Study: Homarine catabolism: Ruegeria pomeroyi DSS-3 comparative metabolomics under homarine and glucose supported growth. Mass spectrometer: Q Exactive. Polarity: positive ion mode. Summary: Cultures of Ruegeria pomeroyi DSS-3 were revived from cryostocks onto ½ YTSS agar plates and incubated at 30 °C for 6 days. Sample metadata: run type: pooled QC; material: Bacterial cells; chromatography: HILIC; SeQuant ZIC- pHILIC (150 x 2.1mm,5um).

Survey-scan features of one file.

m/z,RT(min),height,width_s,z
138.0662,23.86,5.2e4,21,-
240.9982,23.86,2.8e4,98,-
311.9449,23.86,2.5e4,82,-
82.5377,23.86,2.0e4,12,-
253.9652,23.86,1.6e4,9,-
109.0651,23.86,1.6e4,14,-
136.9498,23.88,6.7e4,29,-
215.9735,23.88,1.8e4,9,-
231.9829,23.88,1.8e4,47,-
125.0381,23.89,1.6e5,169,-
125.0823,23.89,5.2e4,95,-
437.9252,23.89,2.7e4,69,-
158.1176,23.89,2.3e4,29,-
173.0810,23.89,1.7e4,62,-
146.0924,23.91,1.9e4,9,-
195.0877,23.91,1.6e4,18,-
137.0710,23.93,2.2e4,45,-
147.0764,23.93,1.6e4,8,-
139.0978,23.94,6.1e4,11,-
199.1694,23.96,2.3e4,42,-
392.2874,23.96,2.1e4,79,-
61.0504,23.96,2.1e4,36,-
273.9600,23.97,4.0e4,83,-
151.1119,23.97,2.2e4,9,-
300.9656,23.97,2.2e4,50,-
123.0806,23.97,1.9e4,32,-
187.9780,23.99,2.4e4,53,-
277.9580,23.99,2.1e4,16,-
234.1336,23.99,2.0e4,22,-
396.9125,23.99,1.6e4,7,-
192.0618,23.99,1.6e4,5,-
176.9615,23.99,1.6e4,12,-
142.0545,24.00,2.5e4,52,-
182.0924,24.00,2.0e4,13,-
281.9208,24.00,2.0e4,34,-
86.0971,24.00,1.6e4,9,-
373.9453,24.02,3.1e4,14,-
144.0656,24.02,2.5e4,43,-
370.9818,24.02,2.0e4,9,-
121.9733,24.02,1.9e4,22,-
